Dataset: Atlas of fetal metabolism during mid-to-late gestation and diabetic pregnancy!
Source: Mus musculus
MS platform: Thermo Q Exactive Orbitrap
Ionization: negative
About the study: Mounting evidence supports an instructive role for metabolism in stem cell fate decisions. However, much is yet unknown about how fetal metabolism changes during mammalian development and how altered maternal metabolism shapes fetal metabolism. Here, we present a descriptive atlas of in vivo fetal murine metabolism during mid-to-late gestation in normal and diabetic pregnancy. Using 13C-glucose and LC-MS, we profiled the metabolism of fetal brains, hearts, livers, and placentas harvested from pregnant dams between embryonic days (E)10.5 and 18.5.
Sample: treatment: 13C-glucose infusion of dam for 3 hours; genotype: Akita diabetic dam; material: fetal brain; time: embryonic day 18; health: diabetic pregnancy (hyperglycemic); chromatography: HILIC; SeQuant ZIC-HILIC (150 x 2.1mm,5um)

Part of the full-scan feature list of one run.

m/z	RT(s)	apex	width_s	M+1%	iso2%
158.9428	795	4.6e4	221	-	-
471.0862	795	2.6e4	21	-	-
308.0570	795	2.6e4	150	-	-
224.0482	795	2.3e4	24	-	-
208.9338	795	2.1e4	148	-	-
238.8880	795	1.5e4	41	-	-
298.9129	799	3.4e4	179	-	-
184.9860	799	2.8e4	69	-	-
286.0127	799	1.5e4	119	-	-
258.8911	799	1.4e4	204	-	-
83.9928	799	1.2e4	227	-	-
170.9958	802	1.0e5	207	-	-
136.9483	802	4.1e4	161	-	-
158.9748	802	2.8e4	214	-	-
192.9185	802	2.6e4	179	-	-
152.9699	802	1.7e4	172	-	-
194.9391	806	2.8e4	190	-	-
310.9015	806	2.1e4	87	-	-
196.9277	806	1.8e4	123	-	-
180.9511	806	1.3e4	204	-	-
220.9354	809	2.5e4	204	-	-
206.0459	813	6.7e4	218	-	-
258.9205	813	3.3e4	186	-	-
197.9570	813	1.3e4	129	-	-
176.9410	816	4.2e4	201	-	-
141.9651	816	2.2e4	221	-	-
320.8952	816	1.6e4	94	-	-
156.9538	816	1.2e4	194	-	-
94.9916	820	2.0e5	25	-	-
139.0057	820	1.5e4	190	-	-
242.9132	820	1.2e4	197	-	-
182.9876	827	6.1e4	25	-	-
260.8732	830	1.4e5	28	-	-
118.9409	830	7.4e4	28	-	-
300.8528	830	2.3e4	28	-	-
138.9309	830	2.0e4	25	-	-
378.8424	830	1.9e4	21	-	-
322.8475	830	1.5e4	21	-	-
358.8495	830	1.3e4	28	-	-
280.8598	830	1.2e4	25	-	-
146.9196	830	1.2e4	25	-	-
282.8551	834	4.2e4	28	-	-
278.8710	834	1.5e4	28	-	-
165.9421	834	1.4e4	211	-	-
297.1524	838	1.3e4	197	-	-
406.9015	841	1.3e5	148	-	-
182.8980	841	9.1e4	18	-	-
182.9300	841	3.6e4	32	-	-
358.8371	841	3.3e4	39	-	-
268.0707	841	3.1e4	179	-	-
184.8938	841	3.0e4	71	-	-
158.9241	845	1.2e5	28	-	-
340.8390	845	1.1e5	28	-	-
362.8214	845	3.7e4	28	-	-
178.9142	845	3.4e4	28	-	-
484.8785	845	1.5e4	46	-	-
408.8999	845	1.4e4	110	-	-
182.9563	848	6.5e4	94	-	-
380.8190	848	2.6e4	25	-	-
186.9032	848	1.5e4	25	-	-
438.8031	848	1.3e4	43	-	-
183.0268	852	6.6e4	32	-	-
182.8966	855	8.5e4	29	-	-
76.9900	855	1.6e4	231	-	-
132.9830	859	3.8e4	172	-	-
75.9932	859	1.4e4	228	-	-
350.8938	859	1.3e4	139	-	-
140.9643	862	1.7e5	218	-	-
117.0394	866	1.6e4	352	-	-
290.0164	866	1.6e4	183	-	-
174.9401	866	1.4e4	172	-	-
168.9477	866	1.4e4	176	-	-
172.9161	870	1.8e4	200	-	-
134.9596	873	5.7e4	238	-	-
148.9606	873	3.7e4	176	-	-
188.9534	873	2.5e4	180	-	-
184.9894	873	2.5e4	28	-	-
142.9619	873	2.4e4	221	-	-
272.9160	873	1.5e4	128	-	-
183.0297	877	9.5e4	14	-	-
398.8236	877	7.0e4	25	-	-
209.8922	877	2.2e4	29	-	-
95.0042	877	2.0e4	18	-	-
198.9079	877	1.4e4	18	-	-
420.8057	877	1.2e4	22	-	-
407.9010	880	2.6e4	148	-	-
150.9368	880	1.8e4	179	-	-
182.9374	884	8.7e4	43	-	-
280.9049	884	2.8e4	204	-	-
172.9754	884	2.3e4	183	-	-
238.9480	884	1.9e4	204	-	-
156.9419	888	1.7e5	218	-	-
74.9924	888	8.8e4	384	-	-
182.8983	888	8.7e4	81	-	-
152.9823	888	1.9e4	145	-	-
182.9553	891	6.4e4	71	-	-
214.9329	891	2.3e4	187	-	-
256.8902	891	1.8e4	176	-	-
182.9350	895	9.0e4	25	-	-
184.9316	895	2.8e4	25	-	-
190.9178	895	1.6e4	179	-	-
348.8605	895	1.3e4	107	-	-
251.9467	898	2.4e4	160	-	-
182.9874	902	6.9e4	68	-	-
182.9442	902	1.4e4	32	-	-
328.9244	905	1.8e5	159	16	9
332.8957	905	3.5e4	160	22	-
392.8627	905	3.5e4	142	22	29
123.9451	905	1.5e4	120	-	-
172.9692	909	1.9e5	170	-	-
372.8757	909	2.2e4	153	-	-
212.9495	909	1.7e4	142	-	-
184.9534	909	1.4e4	32	-	-
154.9710	912	1.7e4	113	-	-
305.9938	916	1.3e4	194	-	-
250.9472	919	2.2e5	163	-	-
254.9186	919	1.3e5	163	-	-
250.0361	919	6.1e4	221	-	-
154.9585	919	4.7e4	163	-	-
314.8855	923	8.3e4	170	-	-
312.9095	923	1.4e4	110	-	-
198.9485	923	1.2e4	149	-	-
270.8926	923	1.2e4	127	-	-
416.8329	926	1.2e4	148	-	-
336.8675	930	2.9e4	141	-	-
414.8444	930	2.7e4	120	-	-
252.9433	930	2.0e4	142	-	-
255.9182	930	1.3e4	149	-	-
388.8531	930	1.2e4	142	-	-
354.8780	937	5.5e4	124	-	-
184.9518	941	1.9e4	71	-	-
272.0184	944	2.3e4	211	-	-
234.9318	944	1.9e4	180	-	-
182.9304	948	5.0e4	57	-	-
194.9514	951	9.6e4	131	-	-
290.0288	951	3.4e4	204	-	-
224.9470	951	1.7e4	197	-	-
315.8849	951	1.5e4	141	-	-
192.9749	951	1.5e4	110	-	-
182.8952	955	4.8e4	32	-	-
376.8599	955	4.1e4	70	-	-
320.8901	955	1.7e4	70	-	-
332.8729	955	1.3e4	42	-	-
182.9379	958	7.6e4	25	-	-
294.9110	958	4.2e4	70	-	-
184.9344	962	2.4e4	17	-	-
276.9009	962	2.4e4	91	-	-
181.9577	962	1.9e4	204	-	-
227.9151	962	1.8e4	46	-	-
300.9040	962	1.7e4	63	-	-
94.9698	962	1.7e4	21	-	-
346.8764	962	1.6e4	53	-	-
94.9553	962	1.6e4	60	-	-
258.9473	962	1.3e4	60	-	-
436.8258	962	1.2e4	134	-	-
222.9143	965	1.3e5	148	-	-
189.9577	965	2.2e4	204	-	-
344.8525	965	1.5e4	31	-	-
271.9075	965	1.3e4	42	-	-
138.9816	965	1.2e4	131	-	-
288.8862	968	3.7e4	56	-	-
442.8301	968	1.2e4	31	-	-
180.9571	972	1.3e5	211	-	-
260.9230	972	2.0e4	53	-	-
460.8425	972	1.9e4	46	-	-
410.8233	972	1.5e4	31	-	-
246.9293	976	1.4e5	59	15	17
328.8783	976	8.4e4	49	-	-
312.9012	976	8.3e4	38	-	-
312.0107	976	5.0e4	59	-	-
262.9074	976	4.9e4	56	-	-
224.9149	976	4.9e4	63	-	-
377.9822	976	3.8e4	45	-	-
234.9442	976	3.5e4	63	-	-
306.8968	976	3.5e4	67	-	-
206.9365	976	3.1e4	194	-	-
300.9160	976	2.8e4	42	-	-
247.9115	976	2.6e4	42	-	-
342.8723	976	2.2e4	42	-	-
286.9221	976	2.2e4	49	-	-
426.8545	976	2.1e4	38	-	-
482.8252	976	1.8e4	45	-	-
429.8372	976	1.6e4	24	-	-
200.9564	979	1.1e5	69	-	-
266.9287	979	9.4e4	41	-	-
182.8981	979	9.0e4	69	-	-
394.8493	979	7.8e4	24	-	-
352.8934	979	5.2e4	28	-	-
183.0261	979	4.7e4	34	-	-
378.8726	979	4.2e4	28	-	-
264.9079	979	3.5e4	52	-	-
370.8719	979	3.3e4	21	-	-
292.9085	979	2.8e4	38	-	-
238.9126	979	2.8e4	31	-	-
146.9647	979	2.5e4	21	-	-
448.8360	979	2.3e4	24	-	-
368.8678	979	2.1e4	24	-	-
386.8617	979	1.8e4	21	-	-
295.9222	979	1.6e4	28	-	-
520.8088	979	1.6e4	81	-	-
330.9119	979	1.4e4	49	-	-
238.8911	979	1.4e4	28	-	-
300.8932	979	1.4e4	24	-	-
303.9019	983	1.1e5	21	-	-
291.8949	983	9.5e4	17	-	-
311.8904	983	9.2e4	17	-	-
250.9200	983	8.0e4	20	-	-
332.9004	983	7.1e4	24	-	-
418.8654	983	5.5e4	21	-	-
434.8416	983	4.5e4	24	-	-
283.9059	983	4.2e4	20	-	-
371.8697	983	3.8e4	17	-	-
306.9212	983	3.7e4	27	-	-
239.9289	983	3.4e4	21	-	-
318.8877	983	3.1e4	14	-	-
258.9087	983	3.1e4	20	-	-
421.8495	983	3.0e4	14	-	-
500.8117	983	3.0e4	17	-	-
436.8437	983	2.7e4	17	-	-
524.8301	983	2.5e4	14	-	-
330.8802	983	2.2e4	31	-	-
338.8842	983	2.1e4	17	-	-
143.9143	983	1.6e4	31	-	-
532.8196	983	1.3e4	17	-	-
336.8878	986	1.1e5	17	-	-
356.8841	986	9.8e4	24	27	-
344.8761	986	8.3e4	21	-	-
372.8925	986	8.3e4	21	-	-
409.8662	986	8.2e4	17	-	-
397.8582	986	8.1e4	21	-	-
495.8339	986	8.0e4	17	-	-
364.8721	986	7.7e4	21	-	-
389.8693	986	7.7e4	17	-	-
450.8405	986	7.3e4	20	-	-
462.8486	986	6.9e4	17	-	-
417.8545	986	6.5e4	24	-	-
366.8842	986	6.4e4	20	-	-
515.8299	986	6.2e4	20	-	-
438.8642	986	5.6e4	21	-	-
373.8843	986	5.6e4	20	-	-
503.8224	986	5.5e4	24	-	-
419.8658	986	5.1e4	17	-	-
384.8754	986	4.2e4	14	-	-
478.8566	986	3.9e4	17	-	-
470.8359	986	3.6e4	20	-	-
346.8875	986	3.2e4	24	-	-
376.8659	986	3.1e4	20	-	-
458.8277	986	2.6e4	27	-	-
606.7781	986	2.5e4	24	-	-
432.8565	986	2.5e4	24	-	-
406.8695	986	2.2e4	17	-	-
337.3889	986	2.1e4	14	-	-
185.0288	986	2.1e4	24	-	-
304.9008	986	2.0e4	17	-	-
484.8495	989	1.5e5	24	-	-
348.3868	989	7.4e4	20	64	-
101.0118	989	7.1e4	34	-	-
368.3827	989	6.9e4	20	68	-
538.8193	989	6.2e4	17	-	-
548.8148	989	6.0e4	17	-	-
505.8329	989	5.7e4	17	-	-
452.8513	989	5.7e4	20	-	-
523.8182	989	5.2e4	20	-	-
556.8040	989	5.0e4	17	-	-
399.8693	989	4.4e4	20	-	-
576.7992	989	4.3e4	20	-	-
333.8977	989	4.1e4	17	-	-
343.8957	989	3.8e4	24	-	-
621.7928	989	3.5e4	14	-	-
101.9794	989	3.4e4	34	-	-
558.8157	989	3.2e4	17	-	-
386.8801	989	2.9e4	14	-	-
440.8849	989	2.9e4	27	-	-
472.8482	989	2.9e4	14	-	-
629.7812	989	2.6e4	17	-	-
122.9605	989	2.6e4	21	-	-
359.8909	989	1.6e4	20	-	-
665.7773	993	2.3e5	17	-	-
930.6880	993	2.3e5	20	-	-
546.8236	993	1.9e5	20	-	-
579.8085	993	1.9e5	20	14	-
685.7718	993	1.5e5	14	-	-
632.7897	993	1.2e5	14	-	-
654.7850	993	1.1e5	20	-	-
738.7542	993	1.1e5	14	-	-
771.7416	993	1.0e5	14	25	-
791.7379	993	9.8e4	14	-	-
314.8993	993	9.2e4	20	-	-
401.3688	993	8.8e4	20	-	-
526.8264	993	8.6e4	17	-	-
378.8850	993	8.3e4	27	-	-
908.7057	993	8.0e4	20	-	-
453.8491	993	7.9e4	17	-	-
182.9551	993	7.6e4	118	-	-
601.8019	993	7.3e4	17	-	-
802.7392	993	7.0e4	14	-	-
707.7656	993	6.4e4	17	-	-
760.7500	993	5.7e4	14	-	-
844.7211	993	4.9e4	14	-	-
754.0806	993	4.7e4	14	-	-
696.7748	993	4.4e4	14	-	-
652.7883	993	4.3e4	17	-	-
613.2962	993	4.2e4	14	-	-
643.7945	993	4.1e4	14	-	-
666.2791	993	3.8e4	14	-	-
897.7034	993	3.7e4	14	-	-
813.7314	993	3.2e4	14	-	-
590.8137	993	3.1e4	14	-	-
313.9016	993	2.9e4	24	-	-
295.4046	993	2.4e4	20	-	-
293.9192	993	1.7e4	20	-	-
91.6376	993	1.7e4	14	-	-
117.0543	993	1.6e4	407	-	-
228.8388	993	1.5e4	27	-	-
185.0807	993	1.5e4	133	-	-
100.9949	996	1.3e5	34	-	-
620.7820	996	1.2e5	17	-	-
673.7639	996	1.1e5	14	-	-
134.9842	996	1.0e5	66	-	-
277.9240	996	9.0e4	31	-	-
100.9725	996	8.1e4	17	-	-
693.7591	996	8.0e4	14	44	-
640.7766	996	7.7e4	17	-	-
662.7716	996	7.4e4	17	-	-
268.9239	996	7.1e4	27	-	-
746.7445	996	6.9e4	17	-	-
122.9806	996	6.8e4	24	-	-
609.7881	996	5.9e4	20	-	-
237.9315	996	5.8e4	27	-	-
877.7051	996	4.6e4	14	-	-
768.7349	996	4.4e4	17	-	-
356.9028	996	4.3e4	31	-	-
246.9419	996	4.2e4	17	-	-
799.7272	996	4.1e4	14	-	-
100.9710	996	3.6e4	38	-	-
758.7504	996	3.5e4	14	-	-
821.7157	996	3.4e4	17	-	-
715.7510	996	3.2e4	17	-	-
185.0269	996	3.0e4	149	-	-
143.0313	996	3.0e4	31	-	-
757.7433	996	2.6e4	17	-	-
100.9782	996	2.6e4	34	-	-
651.7787	996	2.5e4	17	-	-
145.0204	996	2.2e4	24	-	-
182.9455	996	1.8e4	62	-	-
375.8681	999	2.3e5	17	-	-
145.9821	999	2.2e5	24	-	-
840.6974	999	1.7e5	14	-	-
96.9868	999	1.5e5	20	-	-
587.7955	999	1.1e5	14	-	-
734.7328	999	1.1e5	14	-	-
100.0002	999	1.0e5	27	-	-
567.7992	999	1.0e5	14	-	-
726.7460	999	9.1e4	17	-	-
946.6613	999	7.7e4	17	-	-
779.7284	999	6.2e4	14	-	-
182.8957	999	5.3e4	14	-	-
160.9633	999	5.3e4	37	-	-
178.9744	999	4.1e4	66	-	-
832.7100	999	3.4e4	14	-	-
409.3557	999	3.1e4	20	-	-
81.9896	999	2.9e4	27	-	-
534.8141	999	2.7e4	14	-	-
860.7001	999	2.5e4	20	-	-
253.9265	999	2.3e4	27	-	-
164.9768	999	1.7e4	14	-	-
456.8332	1003	2.2e5	17	-	-
628.7689	1003	2.2e5	14	-	-
522.8046	1003	1.8e5	17	-	-
100.9735	1003	1.3e5	21	-	-
856.6712	1003	1.0e5	14	-	-
562.7975	1003	9.8e4	14	-	-
100.9870	1003	9.4e4	24	-	-
500.8236	1003	8.8e4	14	-	-
100.9807	1003	7.9e4	27	-	-
122.9297	1003	7.2e4	24	-	-
670.7580	1003	5.5e4	14	-	-
122.9615	1003	5.3e4	24	-	-
82.9732	1003	5.2e4	20	-	-
124.0002	1003	5.1e4	27	-	-
183.0267	1003	5.0e4	24	-	-
187.9542	1003	5.0e4	17	-	-
147.9615	1003	4.8e4	20	-	-
122.9699	1003	4.8e4	20	-	-
100.9795	1003	3.2e4	17	-	-
84.9893	1003	2.9e4	27	-	-
418.8394	1003	2.9e4	14	-	-
99.0413	1003	2.8e4	21	-	-
165.9722	1003	2.6e4	17	-	-
142.9810	1003	2.5e4	14	-	-
184.9396	1003	2.2e4	14	-	-
288.8951	1006	2.3e5	17	-	-
472.8069	1006	1.5e5	14	-	-
100.9570	1006	1.4e5	41	-	-
644.7427	1006	1.2e5	10	-	-
246.9032	1006	9.4e4	17	-	-
328.8873	1006	5.0e4	17	-	-
372.8770	1006	4.9e4	14	-	-
114.9999	1006	2.6e4	76	-	-
144.9934	1006	2.2e4	24	-	-
